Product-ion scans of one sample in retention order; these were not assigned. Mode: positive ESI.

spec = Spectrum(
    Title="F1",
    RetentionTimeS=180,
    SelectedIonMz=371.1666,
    masses=np.array([371.168, 207.065, 195.066, 178.060, 177.054, 149.058, 147.045, 146.032, 145.027, 117.033]),
    heights=np.array([54, 6, 13, 9, 100, 16, 21, 9, 67, 10])
)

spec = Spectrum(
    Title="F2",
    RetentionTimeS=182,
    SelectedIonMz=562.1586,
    masses=np.array([195.088, 194.088, 193.086, 177.053, 162.063, 161.060, 134.067, 133.065, 127.039, 105.071]),
    heights=np.array([3, 9, 76, 3, 11, 100, 2, 14, 3, 3])
)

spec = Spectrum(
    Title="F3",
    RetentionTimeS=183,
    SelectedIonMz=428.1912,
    masses=np.array([426.181, 425.176, 218.102, 199.185, 178.060, 177.054, 145.027, 127.037, 86.098]),
    heights=np.array([7, 32, 6, 5, 21, 100, 16, 6, 5])
)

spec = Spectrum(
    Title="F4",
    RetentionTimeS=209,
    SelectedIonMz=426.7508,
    masses=np.array([379.245, 362.229, 361.235, 317.219, 286.139, 266.161, 258.147, 251.150, 248.152, 223.155, 197.165, 169.059, 166.061, 130.049, 129.102, 112.040, 111.072, 110.072, 102.057, 86.097, 84.082, 72.081]),
    heights=np.array([26, 9, 8, 18, 10, 56, 12, 23, 11, 12, 9, 20, 25, 7, 68, 20, 9, 100, 10, 20, 7, 8])
)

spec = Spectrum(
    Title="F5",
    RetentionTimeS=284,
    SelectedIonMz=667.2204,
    masses=np.array([667.221, 665.219, 623.034, 622.030, 540.001, 495.186, 435.174, 419.138, 375.097, 361.094, 145.049, 127.039, 109.029, 97.030]),
    heights=np.array([11, 2, 13, 100, 3, 3, 4, 2, 2, 3, 3, 9, 3, 2])
)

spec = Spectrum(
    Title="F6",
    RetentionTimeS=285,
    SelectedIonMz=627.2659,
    masses=np.array([625.208, 625.036, 624.034, 623.035, 622.029, 560.021, 542.009, 478.997, 477.999, 375.094, 317.067, 291.072, 235.172, 231.049, 217.161, 213.038, 201.165, 187.061, 177.050, 127.038, 109.029, 103.037]),
    heights=np.array([7, 15, 100, 6, 4, 7, 7, 3, 3, 3, 4, 5, 7, 6, 4, 4, 4, 4, 5, 18, 6, 5])
)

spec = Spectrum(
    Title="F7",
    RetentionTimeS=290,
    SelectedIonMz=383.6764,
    masses=np.array([383.676, 375.673, 375.172, 374.670, 370.185, 369.678, 369.171, 368.670, 361.167, 360.672, 355.173, 354.673, 346.160, 341.166, 326.162, 313.137, 304.131, 298.129, 288.143, 287.136, 136.077, 107.050]),
    heights=np.array([100, 3, 22, 47, 3, 10, 7, 20, 7, 14, 3, 6, 4, 4, 8, 11, 9, 4, 4, 5, 5, 9])
)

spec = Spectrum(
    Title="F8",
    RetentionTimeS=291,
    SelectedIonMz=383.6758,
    masses=np.array([383.677, 375.166, 374.670, 369.677, 369.171, 368.672, 360.671, 354.677, 341.670, 326.664, 326.166, 313.131, 312.156, 304.130, 257.091, 251.110, 202.100]),
    heights=np.array([100, 14, 56, 19, 9, 20, 17, 9, 6, 5, 8, 6, 5, 9, 8, 7, 7])
)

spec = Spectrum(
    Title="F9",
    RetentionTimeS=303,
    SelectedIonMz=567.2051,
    masses=np.array([567.205, 525.220, 524.217, 523.217, 481.204, 435.102, 434.101, 433.096, 390.107, 389.106, 372.101, 371.097, 347.094, 329.083, 327.103, 245.066, 185.040, 145.050]),
    heights=np.array([100, 6, 14, 34, 8, 6, 14, 85, 12, 74, 5, 14, 14, 14, 21, 5, 9, 5])
)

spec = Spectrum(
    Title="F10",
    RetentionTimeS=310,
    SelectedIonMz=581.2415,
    masses=np.array([393.104, 375.085, 357.083, 339.077, 291.072, 273.060, 231.052, 229.069, 213.040, 187.062, 163.039, 145.050, 133.065, 129.020, 128.044, 127.038, 109.028, 103.040, 99.046, 97.028, 85.029, 81.036]),
    heights=np.array([7, 8, 10, 6, 15, 14, 21, 9, 23, 11, 19, 25, 14, 7, 9, 100, 41, 12, 8, 7, 8, 6])
)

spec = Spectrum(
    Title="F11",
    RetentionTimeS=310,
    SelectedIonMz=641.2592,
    masses=np.array([581.238, 489.231, 433.130, 331.102, 289.093, 271.083, 253.072, 205.067, 187.059, 163.060, 145.048, 127.039, 109.027, 103.039]),
    heights=np.array([5, 5, 12, 9, 20, 25, 11, 8, 19, 16, 45, 100, 11, 17])
)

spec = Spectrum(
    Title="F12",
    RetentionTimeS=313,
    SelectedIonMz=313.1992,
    masses=np.array([313.199, 271.153, 149.135, 149.060, 149.011, 145.045, 133.102, 109.102, 105.070]),
    heights=np.array([100, 13, 10, 18, 7, 6, 6, 12, 7])
)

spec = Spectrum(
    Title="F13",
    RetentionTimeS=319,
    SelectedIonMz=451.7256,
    masses=np.array([451.728, 442.725, 438.227, 437.726, 403.204, 402.713, 402.209, 389.202, 388.694, 388.197, 381.689, 381.185, 353.180, 352.676, 350.657, 346.169, 345.665, 339.668, 315.665, 310.151, 294.145, 266.135]),
    heights=np.array([100, 4, 12, 16, 4, 5, 3, 4, 5, 5, 4, 7, 4, 10, 3, 6, 16, 4, 4, 4, 3, 3])
)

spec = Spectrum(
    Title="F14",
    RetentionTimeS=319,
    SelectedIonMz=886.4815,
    masses=np.array([886.481, 867.514, 866.494, 865.503, 621.379, 522.313, 511.278, 451.279, 283.018, 245.124]),
    heights=np.array([100, 1, 2, 4, 2, 1, 1, 2, 1, 1])
)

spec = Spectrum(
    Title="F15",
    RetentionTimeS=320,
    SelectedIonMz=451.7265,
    masses=np.array([451.727, 438.729, 438.234, 437.729, 402.207, 389.201, 388.688, 388.196, 381.689, 381.191, 359.661, 353.180, 352.672, 350.660, 346.173, 345.668, 324.151, 319.154, 318.147, 315.673, 310.151, 296.135]),
    heights=np.array([100, 4, 7, 18, 9, 7, 3, 6, 4, 6, 3, 8, 6, 3, 6, 15, 4, 4, 3, 4, 5, 7])
)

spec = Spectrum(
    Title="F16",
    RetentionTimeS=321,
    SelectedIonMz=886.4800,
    masses=np.array([886.479, 866.509, 865.499, 621.374, 522.319, 521.299, 451.731]),
    heights=np.array([100, 2, 3, 1, 1, 1, 1])
)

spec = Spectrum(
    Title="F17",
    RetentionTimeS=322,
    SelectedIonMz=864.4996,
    masses=np.array([864.495, 836.508, 766.433, 765.422, 695.402, 694.396, 621.379, 620.378, 592.385, 582.303, 581.308, 523.304, 522.315, 521.311, 450.271, 422.274, 413.216, 338.191, 337.185, 266.146, 245.131, 217.136]),
    heights=np.array([100, 12, 14, 20, 8, 15, 19, 60, 7, 7, 14, 7, 10, 32, 37, 13, 6, 7, 30, 18, 12, 7])
)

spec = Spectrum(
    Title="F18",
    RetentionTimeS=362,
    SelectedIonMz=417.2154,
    masses=np.array([417.216, 408.211, 404.223, 403.722, 403.220, 394.705, 389.090, 388.705, 374.707, 365.157, 360.673, 351.673, 347.176, 346.679, 341.167, 338.164, 332.160, 318.167, 304.130, 299.141, 298.151, 290.137]),
    heights=np.array([100, 3, 3, 5, 12, 4, 10, 6, 4, 3, 5, 2, 8, 13, 4, 3, 2, 3, 3, 3, 2, 10])
)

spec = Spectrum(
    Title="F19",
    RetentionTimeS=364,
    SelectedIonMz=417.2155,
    masses=np.array([417.216, 408.710, 408.210, 403.720, 403.219, 394.704, 389.088, 388.701, 375.209, 374.707, 361.178, 360.674, 351.666, 347.178, 346.677, 346.194, 341.165, 318.165, 304.132, 299.143, 290.136, 256.114]),
    heights=np.array([100, 3, 3, 8, 11, 3, 14, 3, 3, 5, 3, 7, 3, 8, 16, 3, 3, 5, 4, 3, 12, 3])
)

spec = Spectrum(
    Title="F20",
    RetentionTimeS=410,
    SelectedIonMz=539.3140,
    masses=np.array([539.317, 537.304, 509.778, 503.335, 502.331, 502.272, 484.250, 483.248, 473.193, 439.226, 338.276, 337.274, 337.211, 184.073, 146.981, 104.107, 86.097]),
    heights=np.array([4, 4, 3, 3, 6, 3, 16, 100, 6, 3, 4, 20, 3, 4, 20, 37, 3])
)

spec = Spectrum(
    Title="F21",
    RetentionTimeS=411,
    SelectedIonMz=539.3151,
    masses=np.array([539.313, 537.303, 484.254, 483.251, 337.278, 146.981, 104.108]),
    heights=np.array([4, 100, 7, 33, 6, 8, 9])
)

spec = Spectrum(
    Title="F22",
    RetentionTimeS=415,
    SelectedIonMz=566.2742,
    masses=np.array([262.117, 261.112, 244.105, 243.102, 201.055, 190.058, 189.055, 187.040, 175.038, 173.057]),
    heights=np.array([5, 24, 16, 100, 8, 6, 50, 8, 3, 2])
)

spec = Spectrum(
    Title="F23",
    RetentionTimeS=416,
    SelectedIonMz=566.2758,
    masses=np.array([262.114, 261.111, 244.104, 243.101, 201.055, 190.059, 189.054, 187.037, 173.059]),
    heights=np.array([4, 28, 14, 100, 11, 9, 58, 7, 4])
)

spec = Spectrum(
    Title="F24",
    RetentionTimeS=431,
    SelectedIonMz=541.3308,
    masses=np.array([541.326, 511.790, 505.352, 504.345, 504.290, 486.269, 485.264, 475.219, 441.240, 340.295, 339.288, 283.093, 261.112, 244.104, 243.103, 190.058, 189.054, 184.072, 146.982, 104.108, 86.097]),
    heights=np.array([5, 3, 3, 7, 2, 16, 100, 4, 3, 3, 14, 14, 12, 3, 7, 2, 19, 3, 18, 34, 6])
)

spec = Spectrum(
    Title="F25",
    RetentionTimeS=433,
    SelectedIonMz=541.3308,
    masses=np.array([541.327, 539.320, 504.340, 486.266, 485.264, 340.293, 339.293, 337.201, 283.090, 261.112, 243.102, 189.053, 146.983, 104.107, 86.097]),
    heights=np.array([10, 100, 5, 12, 65, 3, 10, 3, 5, 8, 4, 7, 17, 23, 4])
)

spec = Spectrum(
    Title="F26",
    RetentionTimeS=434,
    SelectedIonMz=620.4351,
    masses=np.array([559.019, 558.015, 541.007, 540.005, 478.989, 477.990, 475.994, 457.981, 455.987, 415.972, 413.977, 393.969, 391.975, 353.956, 351.961, 333.948, 331.952, 289.943, 287.944, 277.217, 233.189, 133.086]),
    heights=np.array([5, 34, 12, 100, 4, 39, 22, 6, 17, 13, 12, 19, 4, 5, 7, 3, 8, 6, 3, 7, 6, 5])
)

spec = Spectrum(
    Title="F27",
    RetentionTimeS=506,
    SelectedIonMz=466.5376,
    masses=np.array([466.535, 368.349, 311.289, 242.290]),
    heights=np.array([100, 16, 8, 4])
)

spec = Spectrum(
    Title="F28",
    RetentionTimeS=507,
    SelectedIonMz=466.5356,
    masses=np.array([466.534, 369.353, 368.355, 328.324, 311.295]),
    heights=np.array([100, 6, 25, 8, 14])
)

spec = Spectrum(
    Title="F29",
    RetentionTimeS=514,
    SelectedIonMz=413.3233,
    masses=np.array([413.323, 357.232, 355.213, 339.213, 337.204, 319.196, 216.981, 124.997, 86.098]),
    heights=np.array([100, 2, 5, 11, 17, 5, 3, 2, 3])
)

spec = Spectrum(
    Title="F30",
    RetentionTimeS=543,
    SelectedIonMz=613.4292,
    masses=np.array([613.430, 311.281]),
    heights=np.array([100, 4])
)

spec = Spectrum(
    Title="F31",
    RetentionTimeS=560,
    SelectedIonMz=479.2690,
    masses=np.array([479.268]),
    heights=np.array([100])
)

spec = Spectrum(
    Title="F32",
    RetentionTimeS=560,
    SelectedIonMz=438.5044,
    masses=np.array([438.503]),
    heights=np.array([100])
)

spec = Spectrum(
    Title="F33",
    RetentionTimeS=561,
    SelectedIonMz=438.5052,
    masses=np.array([438.504, 438.425]),
    heights=np.array([100, 4])
)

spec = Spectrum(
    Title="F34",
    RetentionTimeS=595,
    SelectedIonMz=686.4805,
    masses=np.array([667.533, 666.532, 575.502, 546.460, 545.456, 506.483, 505.484, 504.478, 487.473, 486.467, 281.265, 280.264, 266.250, 263.256, 262.253, 250.253, 249.242, 248.238, 242.252, 211.207, 147.117, 121.101]),
    heights=np.array([6, 6, 4, 20, 36, 3, 7, 15, 4, 8, 3, 15, 5, 19, 100, 8, 6, 30, 3, 5, 3, 3])
)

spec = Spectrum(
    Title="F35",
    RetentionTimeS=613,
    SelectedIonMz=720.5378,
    masses=np.array([720.538, 624.506, 623.500, 622.494, 621.481, 602.526, 601.514, 600.511, 599.503, 578.523, 577.520, 576.511, 537.501, 519.493, 308.297, 282.279, 265.272, 264.271, 252.269, 239.238, 120.966, 109.102]),
    heights=np.array([84, 13, 18, 18, 43, 11, 17, 13, 37, 37, 100, 20, 12, 18, 11, 25, 19, 28, 14, 11, 14, 9])
)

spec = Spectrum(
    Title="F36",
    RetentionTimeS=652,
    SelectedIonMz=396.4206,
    masses=np.array([396.421, 172.169]),
    heights=np.array([100, 8])
)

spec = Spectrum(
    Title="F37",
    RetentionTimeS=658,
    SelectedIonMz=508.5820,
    masses=np.array([508.581, 506.563]),
    heights=np.array([100, 7])
)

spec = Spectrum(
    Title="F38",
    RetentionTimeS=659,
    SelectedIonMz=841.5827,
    masses=np.array([841.579, 839.912, 839.673, 839.572, 838.813, 782.563, 599.504, 563.372, 505.334, 467.308, 447.293, 438.286, 409.264, 389.249, 233.177, 215.146, 186.125, 175.135, 157.104, 117.091, 115.075, 99.080]),
    heights=np.array([100, 12, 10, 8, 7, 9, 11, 6, 7, 7, 8, 7, 10, 7, 7, 9, 10, 10, 7, 12, 6, 7])
)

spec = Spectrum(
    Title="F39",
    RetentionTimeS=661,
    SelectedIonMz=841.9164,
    masses=np.array([841.915, 840.247, 839.913, 839.672, 839.575, 786.540, 782.561, 679.458, 600.499, 599.506, 583.393, 554.371, 467.308, 447.296, 438.290, 371.243, 351.224, 233.177, 186.124, 175.132, 157.121, 117.091]),
    heights=np.array([100, 7, 7, 11, 7, 4, 4, 4, 4, 6, 6, 5, 5, 4, 6, 4, 4, 5, 10, 8, 4, 9])
)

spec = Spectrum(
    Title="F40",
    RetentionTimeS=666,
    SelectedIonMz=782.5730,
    masses=np.array([782.568, 780.859, 780.541, 780.275, 780.024, 779.774, 779.547, 778.554, 725.493, 724.499, 723.493, 600.503, 599.500, 578.522, 577.521, 309.277, 233.173, 185.078, 184.073, 146.982, 117.093, 86.097]),
    heights=np.array([82, 12, 13, 10, 13, 21, 24, 13, 8, 24, 61, 18, 48, 11, 38, 11, 6, 9, 100, 82, 8, 6])
)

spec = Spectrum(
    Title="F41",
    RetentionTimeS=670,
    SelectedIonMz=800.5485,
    masses=np.array([800.546, 798.549, 797.545, 797.195, 796.873, 602.519, 601.521, 523.326, 522.314, 521.308, 499.329, 389.247, 371.241, 339.291, 337.274, 309.278, 233.173, 184.075, 175.134, 157.121, 157.102, 117.091]),
    heights=np.array([100, 17, 16, 34, 16, 15, 29, 29, 11, 68, 10, 12, 18, 47, 63, 23, 11, 35, 15, 13, 13, 17])
)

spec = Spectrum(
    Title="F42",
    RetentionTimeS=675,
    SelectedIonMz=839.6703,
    masses=np.array([839.672, 837.582, 837.239, 837.092, 836.582, 836.240, 835.899, 786.543, 603.540, 561.452, 558.426, 557.420, 554.373, 496.328, 389.252, 380.246, 309.277, 237.146, 215.147, 157.124, 157.104, 117.092]),
    heights=np.array([100, 3, 3, 6, 5, 5, 3, 4, 4, 3, 4, 8, 3, 3, 3, 3, 3, 8, 2, 2, 3, 5])
)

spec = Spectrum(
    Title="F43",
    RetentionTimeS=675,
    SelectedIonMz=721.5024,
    masses=np.array([719.464, 718.825, 718.492, 718.151, 625.517, 623.503, 622.480, 621.481, 604.534, 603.539, 602.525, 601.514, 600.490, 599.503, 577.520, 409.263, 309.282, 282.276, 175.135, 120.967, 117.091, 99.081]),
    heights=np.array([100, 24, 41, 31, 27, 23, 27, 67, 31, 32, 24, 31, 27, 58, 26, 34, 52, 23, 46, 36, 51, 24])
)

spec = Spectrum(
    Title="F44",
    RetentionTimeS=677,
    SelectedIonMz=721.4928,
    masses=np.array([721.483, 719.516, 719.465, 718.489, 718.453, 718.150, 625.519, 624.511, 623.503, 621.485, 603.531, 602.521, 601.522, 600.510, 389.255, 380.254, 371.236, 309.278, 308.292, 265.251, 233.177, 175.134]),
    heights=np.array([100, 24, 43, 20, 13, 17, 10, 18, 19, 27, 29, 13, 15, 9, 14, 9, 8, 21, 11, 10, 9, 14])
)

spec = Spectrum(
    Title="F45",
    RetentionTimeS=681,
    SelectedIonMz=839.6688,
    masses=np.array([839.671, 838.053, 837.583, 837.087, 836.911, 836.586, 836.232, 835.911, 835.574, 802.041, 786.539, 783.571, 782.556, 613.482, 603.536, 558.424, 557.417, 351.226, 237.146, 186.127, 175.133, 117.093]),
    heights=np.array([100, 2, 5, 7, 3, 12, 4, 4, 3, 2, 4, 2, 3, 3, 2, 3, 13, 2, 9, 2, 2, 4])
)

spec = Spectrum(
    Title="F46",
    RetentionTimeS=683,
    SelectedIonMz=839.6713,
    masses=np.array([839.673, 838.084, 837.590, 837.088, 836.905, 836.586, 836.240, 835.906, 835.583, 786.537, 786.209, 782.568, 613.483, 604.533, 558.422, 557.420, 536.442, 535.438, 309.279, 237.145, 186.126, 101.058]),
    heights=np.array([100, 3, 8, 7, 2, 10, 3, 3, 1, 3, 3, 3, 2, 2, 4, 10, 2, 3, 2, 9, 2, 2])
)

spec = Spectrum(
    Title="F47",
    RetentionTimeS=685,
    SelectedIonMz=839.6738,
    masses=np.array([839.670, 838.090, 837.587, 837.092, 836.583, 836.245, 835.906, 835.564, 786.548, 782.571, 613.479, 604.542, 603.533, 559.421, 558.422, 557.418, 536.448, 535.436, 309.277, 238.149, 237.147, 117.091]),
    heights=np.array([100, 2, 4, 7, 8, 2, 3, 2, 2, 1, 2, 1, 3, 1, 4, 11, 1, 2, 1, 2, 10, 1])
)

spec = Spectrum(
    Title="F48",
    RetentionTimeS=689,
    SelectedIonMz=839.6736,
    masses=np.array([839.673, 838.066, 837.590, 837.091, 836.589, 836.246, 835.910, 835.576, 786.521, 625.517, 604.539, 603.534, 559.426, 558.422, 557.416, 537.448, 536.438, 535.438, 265.253, 238.151, 237.146, 215.165]),
    heights=np.array([100, 1, 2, 5, 4, 1, 2, 1, 1, 1, 1, 2, 1, 5, 11, 1, 2, 2, 1, 2, 12, 1])
)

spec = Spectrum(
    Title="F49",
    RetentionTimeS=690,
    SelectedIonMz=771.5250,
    masses=np.array([771.526, 770.014, 769.770, 769.516, 769.269, 769.018, 768.851, 768.766, 768.517, 768.283, 768.014, 429.284, 409.256, 309.276, 233.175, 195.002, 186.125, 184.074, 175.136, 157.119, 117.092, 101.059]),
    heights=np.array([100, 5, 8, 18, 20, 54, 4, 48, 36, 7, 5, 5, 5, 12, 6, 7, 4, 23, 12, 7, 12, 4])
)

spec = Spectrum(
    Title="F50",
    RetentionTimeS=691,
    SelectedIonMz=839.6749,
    masses=np.array([839.674, 838.085, 837.592, 837.090, 836.587, 836.239, 835.907, 835.571, 786.548, 626.520, 625.519, 604.536, 603.538, 559.423, 558.421, 557.418, 537.440, 536.435, 535.438, 238.150, 237.146, 215.164]),
    heights=np.array([100, 1, 2, 4, 4, 2, 2, 1, 1, 1, 2, 1, 2, 1, 6, 15, 1, 2, 3, 2, 13, 1])
)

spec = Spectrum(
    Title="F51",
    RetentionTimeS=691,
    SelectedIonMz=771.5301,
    masses=np.array([771.530, 769.767, 769.519, 769.266, 769.019, 768.767, 768.519, 768.263, 768.184, 767.995, 429.288, 389.254, 380.242, 323.292, 313.199, 309.276, 233.176, 215.144, 184.075, 177.118, 175.132, 117.089]),
    heights=np.array([100, 8, 23, 31, 46, 52, 40, 4, 5, 5, 5, 5, 4, 4, 6, 10, 6, 5, 10, 4, 8, 8])
)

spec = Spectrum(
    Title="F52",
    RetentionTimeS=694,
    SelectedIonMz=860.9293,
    masses=np.array([860.927, 859.250, 858.917, 858.595, 858.245, 857.914, 505.337, 467.307, 447.296, 438.295, 409.268, 389.255, 380.244, 313.201, 309.280, 233.172, 186.123, 175.134, 157.122, 157.107, 117.092, 99.081]),
    heights=np.array([100, 20, 12, 11, 5, 6, 6, 9, 6, 8, 5, 5, 6, 6, 6, 8, 5, 8, 7, 5, 9, 7])
)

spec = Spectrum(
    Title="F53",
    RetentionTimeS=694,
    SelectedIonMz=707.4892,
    masses=np.array([707.488, 640.506, 639.484, 505.328, 409.761, 365.111, 310.293, 309.283, 175.132, 157.122, 117.092, 99.082]),
    heights=np.array([100, 18, 17, 14, 14, 20, 12, 12, 12, 26, 15, 14])
)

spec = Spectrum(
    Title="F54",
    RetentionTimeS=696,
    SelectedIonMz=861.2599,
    masses=np.array([861.262, 859.595, 859.258, 858.903, 858.600, 857.592, 853.592, 612.417, 583.395, 554.874, 525.344, 467.312, 409.268, 389.252, 351.228, 247.830, 233.175, 186.125, 175.135, 157.126, 157.102, 117.090]),
    heights=np.array([100, 8, 6, 5, 6, 3, 3, 5, 3, 3, 4, 4, 7, 4, 5, 4, 4, 7, 4, 4, 3, 5])
)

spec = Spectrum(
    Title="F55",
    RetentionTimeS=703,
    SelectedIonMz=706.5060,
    masses=np.array([706.504, 704.847, 704.708, 704.667, 704.468, 704.151, 703.809, 703.466, 703.150, 702.823, 610.402, 487.323, 467.311, 409.264, 365.104, 309.279, 186.123, 175.133, 157.119, 117.092]),
    heights=np.array([42, 51, 46, 62, 72, 58, 67, 96, 87, 54, 55, 60, 64, 48, 57, 100, 60, 78, 62, 67])
)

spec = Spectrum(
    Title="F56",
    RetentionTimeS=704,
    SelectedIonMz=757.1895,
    masses=np.array([757.188, 755.466, 754.514, 309.278, 185.077, 184.073, 175.132, 146.984]),
    heights=np.array([22, 2, 2, 3, 6, 100, 2, 3])
)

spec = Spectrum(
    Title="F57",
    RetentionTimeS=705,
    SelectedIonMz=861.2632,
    masses=np.array([861.261, 859.595, 859.263, 858.925, 858.600, 729.002, 554.378, 525.352, 505.339, 496.332, 467.307, 438.288, 409.265, 389.249, 371.243, 313.200, 233.178, 215.148, 186.124, 175.130, 157.119, 117.090]),
    heights=np.array([100, 7, 5, 5, 3, 3, 4, 4, 3, 3, 4, 4, 3, 3, 3, 3, 3, 3, 4, 3, 3, 3])
)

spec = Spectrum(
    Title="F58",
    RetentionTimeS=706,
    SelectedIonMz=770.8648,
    masses=np.array([770.858, 769.267, 769.204, 769.018, 768.886, 768.764, 768.519, 768.267, 768.182, 767.530, 767.191, 389.252, 371.241, 365.103, 313.198, 310.286, 309.281, 186.124, 184.072, 175.132, 157.104, 117.089]),
    heights=np.array([87, 49, 7, 92, 9, 100, 72, 12, 6, 20, 17, 7, 7, 6, 7, 8, 17, 6, 12, 7, 8, 6])
)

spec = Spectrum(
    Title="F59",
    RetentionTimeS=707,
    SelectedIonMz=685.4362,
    masses=np.array([685.437, 665.457]),
    heights=np.array([100, 1])
)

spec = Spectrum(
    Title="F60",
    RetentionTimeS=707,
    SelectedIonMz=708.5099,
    masses=np.array([706.228, 705.481, 665.460, 664.458, 664.371, 663.454, 609.397, 608.395, 607.392, 553.336, 552.331, 551.330, 497.273, 496.270, 495.267, 440.208, 439.203, 365.098]),
    heights=np.array([2, 2, 8, 46, 3, 91, 9, 35, 100, 5, 31, 78, 3, 19, 60, 2, 9, 2])
)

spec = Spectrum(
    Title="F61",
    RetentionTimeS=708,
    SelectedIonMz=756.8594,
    masses=np.array([756.853, 607.389, 447.291, 389.254, 371.243, 309.279, 185.076, 184.073, 146.981, 124.999, 117.091]),
    heights=np.array([38, 2, 3, 2, 3, 2, 3, 100, 3, 3, 3])
)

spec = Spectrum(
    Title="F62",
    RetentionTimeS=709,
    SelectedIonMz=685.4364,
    masses=np.array([685.437]),
    heights=np.array([100])
)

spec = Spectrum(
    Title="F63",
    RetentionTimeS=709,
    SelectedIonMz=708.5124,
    masses=np.array([665.460, 664.457, 663.454, 609.397, 608.396, 607.392, 553.337, 552.332, 551.329, 497.274, 496.272, 495.267, 439.206]),
    heights=np.array([9, 48, 96, 8, 45, 100, 6, 31, 90, 3, 21, 67, 9])
)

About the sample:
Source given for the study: food metagenome
Instrument: maXis
Method: dilution 1x
Material: orange juice
Dataset: GFOP - subsets - Qemistree
MassIVE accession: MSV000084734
